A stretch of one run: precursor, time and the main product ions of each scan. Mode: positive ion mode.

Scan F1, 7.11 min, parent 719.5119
703.273/691 702.203/701 701.134/390 700.193/961 697.177/324 684.173/629 683.241/635 666.210/371 660.155/555 649.219/485 642.147/334 577.490/365 572.135/343 529.960/488 512.886/570 511.944/1000 497.018/409 495.917/365 482.803/405 481.997/450 480.910/364 465.838/525 463.933/363 400.898/368 387.995/329 353.853/311 316.053/398 261.909/494

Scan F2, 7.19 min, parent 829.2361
809.217/50 794.337/61 767.206/63 741.334/44 624.068/52 623.220/44 579.108/45 564.109/53 497.120/57 433.985/51 433.797/120 432.903/1000 419.941/120 418.963/511

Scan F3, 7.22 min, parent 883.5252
866.186/139 865.804/139 865.278/378 847.160/378 839.087/207 828.116/164 822.679/144 810.241/200 781.370/168 780.964/159 736.116/263 678.175/143 677.126/422 675.054/142 668.270/267 637.929/160 633.147/354 632.054/368 587.108/173 537.709/169 497.004/245 496.039/1000 486.959/152 410.053/232 409.038/565 380.180/295 376.993/156 284.863/148

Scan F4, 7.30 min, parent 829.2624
812.388/433 811.137/1000 810.441/739 810.035/304 801.303/238 797.969/288 792.136/213 786.429/309 727.272/325 721.429/344 708.074/250 700.074/256 673.555/239 624.243/276 615.171/273 607.932/222 601.147/239 591.147/285 490.936/437 482.063/296 480.866/216 453.150/286 450.834/288 432.875/847 425.835/426 368.682/419 310.959/281 300.959/247

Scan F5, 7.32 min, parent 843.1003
826.449/512 825.096/1000 824.268/823 823.358/731 823.068/617 804.616/584 796.100/634 783.085/530 773.679/449 770.399/474 768.961/478 760.899/650 729.264/540 653.272/454 582.272/637 532.241/440 512.040/612 496.049/488 481.149/533 466.830/842 465.878/932 465.032/499 462.834/488 452.112/447 447.988/511 446.882/644 429.811/779 368.014/450

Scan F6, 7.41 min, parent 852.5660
707.349/57 706.342/86 438.964/52 437.960/220 436.957/1000

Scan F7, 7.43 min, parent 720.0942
705.491/184 703.231/866 702.296/254 702.132/1000 701.276/228 700.189/359 685.265/283 684.207/408 650.181/176 611.084/165 608.516/296 602.967/271 588.086/200 582.171/161 537.984/262 521.044/423 520.047/342 514.074/442 513.036/512 507.966/295 506.962/932 498.928/223 496.114/160 477.937/429 465.973/264 426.116/209 420.897/161 350.062/267

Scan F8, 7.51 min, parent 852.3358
835.362/167 833.492/172 817.136/264 790.230/134 788.245/151 769.125/177 707.580/160 707.375/444 706.527/146 706.390/656 648.085/151 646.133/255 645.209/169 644.178/118 632.196/127 590.399/168 490.867/197 485.198/124 484.058/232 483.205/176 483.048/1000 482.109/157 476.866/125 437.940/149 436.959/268 398.134/323 391.917/148 390.896/367

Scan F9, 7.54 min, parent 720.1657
703.257/1000 702.182/232 701.274/568 700.241/180 685.710/174 672.715/552 656.022/217 649.096/422 629.147/248 618.242/236 610.178/201 584.079/180 571.772/306 546.303/212 520.991/216 519.987/176 493.897/214 467.991/224 466.834/254 457.092/252 423.023/325 410.769/197 392.018/241 329.928/181 293.838/180 292.341/184 262.873/205 231.084/189

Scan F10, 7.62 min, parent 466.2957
449.881/73 448.842/235 447.883/1000 430.877/117 429.841/242 422.845/43

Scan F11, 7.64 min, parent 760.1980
743.277/446 742.114/343 741.385/341 741.164/541 740.268/368 740.055/180 725.121/268 718.204/263 713.947/193 713.094/156 702.053/150 660.063/152 631.179/182 604.053/167 598.198/325 554.966/237 492.040/279 471.199/192 466.897/153 465.893/241 448.897/190 445.975/273 442.890/229 438.084/156 390.894/1000 334.890/204 330.928/188 262.803/147

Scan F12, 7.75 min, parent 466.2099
449.874/313 448.901/693 447.885/270 447.777/1000 445.888/244 432.989/65 431.835/245 430.819/174 429.807/280 425.116/74 420.877/121 409.009/129 407.724/234 406.869/120 400.772/95 384.867/138 367.802/94 366.958/45 350.022/52 345.022/89 339.928/216 333.022/42 308.940/51 257.147/62 255.803/53 253.032/172 220.896/59

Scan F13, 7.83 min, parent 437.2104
420.772/164 419.054/160 406.960/126 392.084/76 377.080/98 375.056/54 303.897/152 302.889/1000 281.022/226 272.896/43 242.960/80 213.116/111 210.866/89

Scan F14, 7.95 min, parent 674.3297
657.083/247 656.182/492 655.156/1000 637.106/160 612.109/226 592.959/210 591.071/159 560.900/184 541.025/260 539.860/201 508.166/215 471.116/152 466.033/180 438.890/152 433.073/153 425.897/162 406.840/234 405.975/152 396.842/168 386.913/261 379.813/202 368.989/180 320.848/174 319.871/345 318.167/497 308.991/177 277.960/159 258.203/305

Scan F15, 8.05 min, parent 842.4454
825.219/564 824.200/961 823.315/445 823.187/1000 807.435/306 752.929/558 735.366/358 709.522/536 669.225/393 631.023/323 580.953/343 560.930/315 487.960/568 475.116/319 467.866/419 465.801/434 464.897/313 463.834/308 461.741/340 444.990/305 437.959/325 432.857/913 418.961/414 387.372/316 378.866/398 343.016/393 318.222/427 264.011/896

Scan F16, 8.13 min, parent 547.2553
545.647/349 529.974/294 529.425/396 528.361/646 521.053/189 504.147/233 496.898/466 490.776/344 465.948/895 463.745/261 448.992/453 446.931/434 423.084/357 414.951/265 380.010/311 341.022/250 340.068/368 337.897/288 318.178/338 294.209/243 285.871/1000 283.901/269 282.991/666 279.116/597 269.084/198 258.868/195 232.959/217 171.146/190

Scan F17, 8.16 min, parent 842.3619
825.189/1000 824.357/746 823.529/427 823.122/541 807.063/354 805.960/363 804.147/373 799.652/332 796.015/399 635.398/474 631.983/335 620.241/302 601.460/347 589.089/303 555.210/324 509.195/320 491.104/432 487.047/387 463.083/343 448.915/996 446.027/328 436.993/774 426.999/492 419.015/301 416.920/346 415.915/356 415.025/397 410.958/437

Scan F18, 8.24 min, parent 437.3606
418.866/89 417.809/223 416.958/94 400.833/74 383.084/194 302.953/1000 293.209/466 284.986/75 282.116/287 231.834/175 230.862/56 205.022/307 168.834/165 156.021/149 148.928/220

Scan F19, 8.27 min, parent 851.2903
834.351/56 833.252/46 832.603/76 832.221/166 831.263/45 824.054/45 822.545/61 815.861/46 790.225/53 768.616/43 707.495/45 707.306/120 706.314/232 680.903/42 643.990/42 628.254/45 626.086/44 481.087/129 466.920/41 460.022/45 442.955/42 437.913/156 436.928/1000 422.167/55 390.915/135

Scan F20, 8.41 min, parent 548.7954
531.227/147 530.269/532 528.982/46 519.151/45 518.053/47 517.022/42 514.741/66 512.046/94 488.998/62 466.861/60 465.806/89 449.160/67 445.022/53 369.992/59 330.175/94 320.272/41 319.076/283 318.146/1000 294.080/67 292.928/50 280.176/50 272.147/51 270.131/58 194.991/48

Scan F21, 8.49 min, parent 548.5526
532.398/636 531.000/533 530.288/1000 529.376/516 528.939/362 523.794/171 517.053/254 493.204/560 492.967/311 492.683/279 491.866/221 466.866/232 465.931/639 463.929/154 457.272/233 450.120/238 442.366/258 434.679/165 430.835/196 378.991/192 374.365/167 326.147/301 319.234/720 318.032/666 301.095/265 296.210/203 270.006/398 263.897/500

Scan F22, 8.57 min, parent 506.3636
490.067/207 487.270/47 486.990/155 486.241/105 474.990/54 449.055/44 445.960/80 436.867/44 424.807/160 393.154/54 392.959/83 390.022/109 361.872/68 360.116/68 358.082/69 342.867/87 318.269/68 318.113/151 299.272/120 293.021/52 286.877/192 285.943/1000 284.208/42 246.083/51 207.050/56 205.990/68 204.958/42

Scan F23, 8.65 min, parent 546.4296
530.185/53 529.982/91 529.306/82 528.296/519 527.201/54 527.071/129 512.288/88 510.283/148 485.980/125 470.053/139 432.960/91 423.366/81 411.116/61 354.928/51 326.022/83 318.100/82 300.171/74 294.126/55 291.129/129 290.022/1000 272.035/330 270.147/58 263.803/93 258.834/66 240.960/50 197.900/62 179.964/66 161.866/51

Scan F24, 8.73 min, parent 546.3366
530.399/431 529.115/662 528.208/1000 527.142/810 511.281/254 511.085/403 510.292/484 497.835/551 465.844/443 444.916/297 430.866/429 420.209/201 401.991/200 396.963/247 395.209/206 383.897/193 364.022/262 335.022/327 320.036/444 319.147/421 318.200/471 317.993/202 289.995/628 279.013/746 276.178/783 272.117/260 270.053/392 267.022/198

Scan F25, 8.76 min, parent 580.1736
563.208/297 562.928/343 562.266/521 561.292/815 561.040/949 560.078/1000 519.022/657 497.962/493 489.053/295 463.170/377 435.960/370 434.209/275 430.741/277 409.803/292 395.990/350 371.115/352 359.334/604 347.914/421 345.866/551 342.928/377 338.962/302 338.178/954 334.959/343 291.116/315 283.053/274 280.991/327 243.886/346 172.897/347

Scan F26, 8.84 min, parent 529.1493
512.290/129 511.279/131 510.260/512 492.279/79 319.140/62 318.126/377 300.107/130 283.066/41 282.114/51 272.995/148 272.057/1000 253.954/50 232.047/81 198.993/229 180.970/150

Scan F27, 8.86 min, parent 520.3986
503.803/140 503.093/802 502.337/137 502.152/532 488.184/88 485.086/214 484.178/156 476.366/278 456.097/162 438.744/135 436.899/1000 431.865/143 384.272/143 371.147/114 364.921/292 356.023/241 340.116/207 320.084/108 311.087/306 310.866/92 307.241/308 285.959/207 278.240/118 268.928/160 267.834/102 245.147/100 219.990/95 184.027/546

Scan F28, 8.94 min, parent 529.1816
512.292/774 511.234/334 510.321/361 492.137/143 483.308/161 483.053/126 457.053/187 427.991/118 382.023/258 379.991/141 371.213/137 363.804/180 361.991/164 344.118/205 338.959/142 336.960/134 328.120/254 326.117/162 319.161/174 318.165/1000 301.104/179 294.056/236 282.092/156 271.988/825 250.960/161 232.025/328 199.055/298 193.053/132

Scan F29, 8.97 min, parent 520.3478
504.116/105 503.121/363 502.155/1000 501.051/183 500.335/136 488.914/62 488.053/59 484.523/43 483.274/121 483.121/103 465.210/43 439.071/78 437.078/91 436.798/73 394.897/92 314.147/134 309.116/117 267.865/52 265.959/48 240.741/62 216.178/118 211.116/50 188.928/44 183.979/231 173.991/104

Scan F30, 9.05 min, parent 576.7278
559.182/64 558.272/238 330.119/51 319.113/230 318.153/1000 300.148/57 282.146/49

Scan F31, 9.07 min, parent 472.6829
455.337/207 455.146/223 454.240/224 453.087/164 437.241/60 436.166/67 387.115/68 368.272/66 324.168/151 314.022/91 300.203/201 294.896/46 284.897/73 282.024/104 252.178/42 217.065/72 216.076/1000 197.930/233 192.960/59 185.926/65

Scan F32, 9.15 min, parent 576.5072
559.150/229 558.328/276 557.929/138 557.472/144 557.242/292 557.058/155 542.746/142 540.260/233 539.359/688 530.053/149 521.199/664 477.019/196 457.181/254 456.835/219 439.011/328 414.027/202 356.120/570 335.019/193 329.053/211 328.178/148 322.741/330 319.140/1000 318.274/242 318.105/761 300.156/151 240.834/172 203.116/134 194.960/182

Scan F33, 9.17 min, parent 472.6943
455.169/154 454.772/102 454.084/767 452.209/294 448.334/283 438.209/354 410.991/244 397.962/383 391.960/140 389.744/347 373.865/211 355.053/283 323.022/453 318.302/96 306.147/116 300.159/246 297.116/180 295.990/150 287.241/229 285.958/102 282.022/383 252.245/265 246.066/211 216.040/1000 212.866/144 197.959/366 191.083/89 140.989/97

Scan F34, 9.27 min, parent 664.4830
648.476/330 648.008/193 647.261/1000 646.330/93 645.272/144 633.147/82 628.085/157 610.185/88 608.252/182 607.203/217 605.148/85 603.255/87 600.116/95 584.037/110 581.181/90 551.221/209 495.142/186 477.136/124 457.294/93 454.897/111 440.929/107 402.747/101 321.016/163 310.022/113 308.938/151 277.919/106 265.040/94 233.053/84

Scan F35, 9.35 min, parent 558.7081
542.374/43 541.284/306 540.343/1000 523.307/78 522.313/278 344.142/97 326.180/66 319.140/171 318.151/903 312.163/76 302.083/250 301.231/47 300.111/220 282.159/146 261.086/41 260.095/367 242.106/87 229.055/158 211.027/165 193.064/40

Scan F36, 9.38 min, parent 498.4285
482.130/146 481.071/135 480.194/1000 479.109/165 469.085/63 291.897/66 235.997/167

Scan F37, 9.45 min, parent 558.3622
541.294/337 540.277/751 539.271/68 538.336/217 522.263/126 486.314/64 370.223/61 350.871/59 344.106/99 319.041/69 318.124/703 312.060/77 302.057/241 301.128/374 300.055/1000 283.118/95 282.137/84 281.093/60 276.084/50 266.147/55 260.069/348 241.970/58 232.897/51 228.982/73 226.920/156 210.965/119 208.959/126 188.999/83

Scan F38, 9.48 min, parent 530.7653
514.285/50 513.272/196 512.245/719 495.202/241 494.242/1000 344.117/73 319.121/271 318.169/809 300.084/43 151.029/209

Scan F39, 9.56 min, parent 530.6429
516.085/94 515.307/55 514.198/245 513.263/731 512.277/765 496.295/70 495.874/55 495.302/152 495.071/210 494.151/819 493.784/264 413.112/80 409.022/61 393.959/122 388.053/56 385.053/69 372.804/51 356.803/55 344.150/59 336.928/61 320.183/60 319.108/230 318.115/1000 301.147/81 300.211/135 257.058/64 237.980/176 151.091/237

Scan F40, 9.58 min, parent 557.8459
541.372/140 540.987/132 540.379/479 539.319/83 538.907/76 538.316/251 515.022/122 501.003/89 491.346/94 422.147/59 405.148/125 365.053/77 353.991/88 344.177/246 319.162/255 318.143/1000 312.211/73 302.180/93 300.966/69 300.124/524 299.711/85 294.147/68 262.178/84 260.064/131 212.022/83 210.934/194 208.973/68 188.959/62

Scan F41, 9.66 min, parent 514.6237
497.286/198 496.242/682 479.297/50 345.071/96 344.124/198 326.072/60 325.084/60 324.056/58 320.124/54 319.051/124 318.153/1000 300.136/214 296.022/60 262.272/51 258.928/46 258.047/231 198.019/57 197.014/59 184.987/290 167.997/51 167.094/182

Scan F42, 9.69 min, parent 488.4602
472.366/128 471.178/102 470.994/205 470.290/68 470.069/117 469.035/372 468.272/77 451.337/226 451.042/251 440.030/202 439.068/295 428.957/61 423.209/67 421.198/143 420.963/104 319.254/125 318.865/86 318.165/1000 305.991/142 300.107/206 294.741/96 268.115/70 266.835/114 247.930/221 242.865/79 215.053/71 211.022/60 206.959/169

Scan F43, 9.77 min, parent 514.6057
497.220/471 496.310/615 496.069/560 495.210/169 478.846/287 477.039/285 457.335/177 451.741/273 395.023/261 344.112/480 340.936/415 327.084/179 319.113/1000 318.096/975 312.151/283 306.084/228 302.303/172 300.056/280 277.962/254 258.107/422 239.948/166 233.959/256 196.940/248 185.959/158 185.019/334 184.844/341 167.073/458 157.896/222

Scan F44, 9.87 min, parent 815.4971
815.502/1000 799.398/83 798.328/134 798.071/60 797.359/71 797.177/71 796.293/126 795.451/61 784.362/55 782.523/58 778.234/50 744.177/56 733.532/58 731.896/97 731.248/184 730.358/247 729.331/531 689.275/51 595.152/76 567.239/91 552.153/83 551.119/164 523.094/73 507.081/62 479.046/66 432.741/55 418.993/78 301.211/51

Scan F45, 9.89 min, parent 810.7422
794.317/671 793.349/1000 792.511/178 791.984/116 791.275/264 780.268/102 761.558/90 753.286/91 749.385/103 741.148/91 729.928/105 729.301/273 705.195/123 672.380/124 643.386/105 642.290/114 607.184/128 606.093/94 602.152/121 599.254/138 554.326/106 481.143/123 460.679/124 404.044/127 335.747/90 308.998/124 291.018/134 284.057/97

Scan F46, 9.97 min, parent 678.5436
662.383/222 661.322/1000 660.460/50 660.186/56 659.099/134 649.773/50 646.390/49 619.522/79 591.056/55 574.285/49 573.154/45 536.053/52 535.182/41 529.773/48 520.991/44 514.022/41 497.960/79 486.991/66 472.080/51 467.147/49 441.872/74 434.977/100 361.775/45 352.960/63 291.088/144 264.932/60 255.049/63 235.132/83

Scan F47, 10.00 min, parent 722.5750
706.163/317 705.394/1000 704.684/166 704.267/365 703.282/178 702.955/217 676.303/312 652.279/167 640.199/292 639.001/293 617.284/210 611.420/281 595.928/199 580.287/228 579.147/246 574.901/268 573.126/396 563.990/205 557.892/211 540.147/165 515.100/213 490.710/161 469.117/171 424.930/214 414.177/168 340.053/202 336.074/207 309.950/298

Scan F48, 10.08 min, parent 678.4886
669.647/196 662.178/250 661.444/199 661.270/1000 660.241/367 659.754/280 659.313/302 659.141/481 645.178/224 642.219/225 596.554/188 595.111/344 558.335/267 550.022/222 547.210/184 532.209/175 530.272/184 515.124/297 497.073/319 488.272/214 469.366/186 455.848/436 417.034/477 378.835/187 377.069/187 356.897/180 344.929/282 299.179/176

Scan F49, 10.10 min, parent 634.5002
618.275/383 618.083/236 617.218/1000 616.418/288 615.251/767 614.773/262 608.147/200 602.178/171 601.273/175 599.119/216 587.991/153 552.880/217 552.553/213 550.121/138 503.991/151 484.983/308 470.085/134 447.116/143 428.246/201 404.991/192 395.960/195 334.022/229 309.145/323 299.959/211 290.994/174 278.834/146 265.880/168 255.866/185

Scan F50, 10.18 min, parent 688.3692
672.275/363 671.995/288 671.248/729 670.929/285 670.252/1000 669.390/552 669.057/342 652.304/432 651.083/278 631.189/235 629.367/260 607.072/476 570.122/400 543.632/267 526.384/459 520.967/343 504.130/470 503.071/245 496.116/235 482.903/236 465.841/341 464.991/287 462.083/343 427.054/311 426.085/351 376.994/351 372.053/290 330.078/277

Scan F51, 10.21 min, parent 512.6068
496.160/135 495.189/211 494.807/76 494.257/1000 493.188/42 492.960/43 453.428/42 441.053/52 370.022/69 327.921/65 327.051/273 283.069/107 258.897/62 250.773/53 238.959/61 221.009/43 151.990/44 150.994/166

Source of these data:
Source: Fungi
MS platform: amaZon X
Preparation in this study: Crude extracts of fungal strains in pure culture analysed by UPLC-ESI-MS/MS on an amaZon X ion trap.
Method: UPLC-ESI-MS/MS, amaZon X
Setting: root endosphere isolate
Material: crude extract of pure fungal culture
Title: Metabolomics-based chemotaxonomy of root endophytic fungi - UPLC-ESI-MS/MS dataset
